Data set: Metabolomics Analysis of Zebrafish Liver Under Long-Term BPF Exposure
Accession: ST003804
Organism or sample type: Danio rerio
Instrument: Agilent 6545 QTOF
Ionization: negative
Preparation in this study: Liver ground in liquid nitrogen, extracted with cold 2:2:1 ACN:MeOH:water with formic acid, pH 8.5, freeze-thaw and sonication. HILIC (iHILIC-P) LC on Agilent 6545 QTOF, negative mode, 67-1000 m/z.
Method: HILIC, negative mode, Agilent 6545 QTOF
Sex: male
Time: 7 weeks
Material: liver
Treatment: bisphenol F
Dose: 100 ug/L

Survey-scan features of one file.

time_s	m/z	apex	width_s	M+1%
13	119.0	1.3e4	15	-
27	119.0	1.3e4	5	-
31	119.0	1.4e4	5	-
36	183.9	5.9e2	6	-
36	143.1	5.3e2	5	-
37	87.0	4.2e2	12	-
38	249.0	5.3e4	27	-
39	115.1	6.0e2	33	-
40	157.1	5.4e2	9	-
41	272.9	4.5e2	14	-
43	83.0	6.1e2	16	-
44	104.0	6.6e2	17	-
44	208.9	6.5e2	14	-
45	336.9	5.8e2	14	-
46	169.1	8.3e2	16	-
46	171.0	5.1e2	15	-
46	258.9	4.7e2	14	-
47	173.0	1.5e3	15	-
47	97.0	4.6e2	34	-
48	95.0	1.1e4	68	-
48	166.1	2.6e3	19	-
48	116.9	1.5e3	17	-
49	84.0	7.3e2	26	-
51	250.0	7.4e2	26	-
53	865.5	2.1e5	5	47
53	509.3	9.5e4	6	22
53	484.3	2.5e3	5	22
53	489.3	2.3e3	6	-
53	507.3	1.3e3	6	-
53	534.3	7.4e2	6	-
53	525.3	5.4e2	6	-
53	495.3	4.5e2	5	-
53	456.3	4.2e2	4	-
54	311.2	1.2e4	6	14
54	325.2	9.8e3	6	19
54	339.2	6.2e3	6	18
54	265.1	3.6e3	6	13
54	473.3	2.0e3	7	31
54	590.4	1.7e3	7	47
54	337.2	1.0e3	6	-
